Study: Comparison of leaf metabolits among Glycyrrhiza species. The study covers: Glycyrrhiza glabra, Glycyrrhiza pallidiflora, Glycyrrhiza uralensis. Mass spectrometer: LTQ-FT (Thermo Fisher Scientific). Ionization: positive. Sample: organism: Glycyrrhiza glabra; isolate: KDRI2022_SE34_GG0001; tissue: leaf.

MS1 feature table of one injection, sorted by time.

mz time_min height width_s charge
606.219 39.40 4.9e4 7 1
929.513 39.40 4.8e4 7 1
571.181 39.40 4.3e4 7 -
534.319 39.40 3.6e4 8 -
611.174 39.40 3.2e4 7 -
910.372 39.40 2.7e4 9 -
841.423 39.42 8.4e4 6 1
381.206 39.42 6.1e4 9 1
363.196 39.42 4.5e4 8 -
496.306 39.42 3.7e4 8 -
423.142 39.42 3.2e4 8 -
1057.560 39.42 2.7e4 8 -
841.405 39.42 2.5e4 6 -
399.217 39.45 6.7e4 10 1
416.243 39.45 2.7e4 8 -
554.170 39.47 2.9e4 8 2
713.336 39.47 2.8e4 8 -
732.234 39.47 2.7e4 10 2
339.120 39.50 1.3e5 13 -
751.207 39.50 6.9e4 17 1
713.260 39.50 6.5e4 12 1
235.181 39.52 5.9e4 7 -
695.249 39.52 5.9e4 12 1
340.123 39.52 5.4e4 10 1
702.306 39.57 5.9e4 9 1
623.217 39.57 3.8e4 12 -
700.291 39.59 8.1e4 9 1
446.253 39.59 5.1e4 6 -
797.433 39.59 4.9e4 7 1
357.119 39.59 3.2e4 7 -
380.032 39.62 4.3e4 9 -
272.058 39.62 3.8e4 11 -
303.087 39.64 1.2e5 11 1
1067.542 39.64 8.8e4 9 1
451.209 39.64 6.8e4 8 1
387.144 39.64 6.2e4 8 1
341.135 39.64 3.8e4 9 -
363.121 39.64 3.6e4 9 -
303.080 39.64 2.7e4 11 -
1045.488 39.67 7.1e4 8 1
1045.530 39.67 6.2e4 9 1
522.780 39.67 3.0e4 9 -
373.127 39.70 3.3e4 5 -
371.112 39.72 3.7e4 9 -
361.180 39.72 3.3e4 9 -
380.154 39.72 3.1e4 5 -
751.243 39.72 3.0e4 7 -
373.128 39.75 7.8e4 7 1
502.226 39.75 6.5e4 9 -
713.296 39.75 4.6e4 7 1
609.256 39.75 3.8e4 22 1
395.126 39.75 3.2e4 11 -
379.181 39.75 2.8e4 9 -
297.142 39.75 2.7e4 10 -
713.333 39.77 1.4e5 7 1
379.142 39.77 1.0e5 12 1
297.149 39.77 9.7e4 8 -
339.151 39.77 9.0e4 10 1
357.161 39.77 7.6e4 9 1
339.156 39.77 5.5e4 10 1
804.433 39.77 5.4e4 5 1
308.001 39.77 5.3e4 34 -
357.167 39.77 4.8e4 10 -
377.042 39.77 3.4e4 48 -
295.133 39.77 3.4e4 10 -
735.279 39.77 3.1e4 7 1
730.324 39.77 2.8e4 7 1
309.998 39.79 4.2e4 17 -
787.406 39.79 3.0e4 8 -
735.301 39.79 2.9e4 5 -
413.233 39.79 2.8e4 7 -
281.117 39.79 2.8e4 5 -
809.389 39.82 7.8e4 7 1
736.340 39.82 5.5e4 8 1
404.206 39.82 2.7e4 7 -
431.239 39.82 2.6e4 11 -
448.270 39.84 1.3e5 9 1
379.148 39.84 8.2e4 12 -
957.507 39.84 8.2e4 7 1
562.323 39.84 5.8e4 10 1
273.075 39.84 3.7e4 4 -
453.211 39.84 3.7e4 8 -
453.220 39.84 3.3e4 5 -
741.295 39.84 3.3e4 9 -
567.278 39.86 9.2e4 12 1
371.113 39.86 6.6e4 14 1
409.162 39.86 5.4e4 8 -
404.207 39.86 5.3e4 6 -
811.420 39.86 4.2e4 21 -
711.281 39.86 4.2e4 5 -
657.233 39.86 4.1e4 5 -
609.271 39.86 2.9e4 22 -
337.107 39.90 5.8e4 5 -
302.072 39.90 4.0e4 11 1
957.468 39.90 3.5e4 24 1
952.512 39.90 3.5e4 24 -
550.314 39.90 3.4e4 8 -
965.487 39.92 4.4e4 7 1
965.510 39.95 1.3e5 9 1
943.506 39.95 1.2e5 9 1
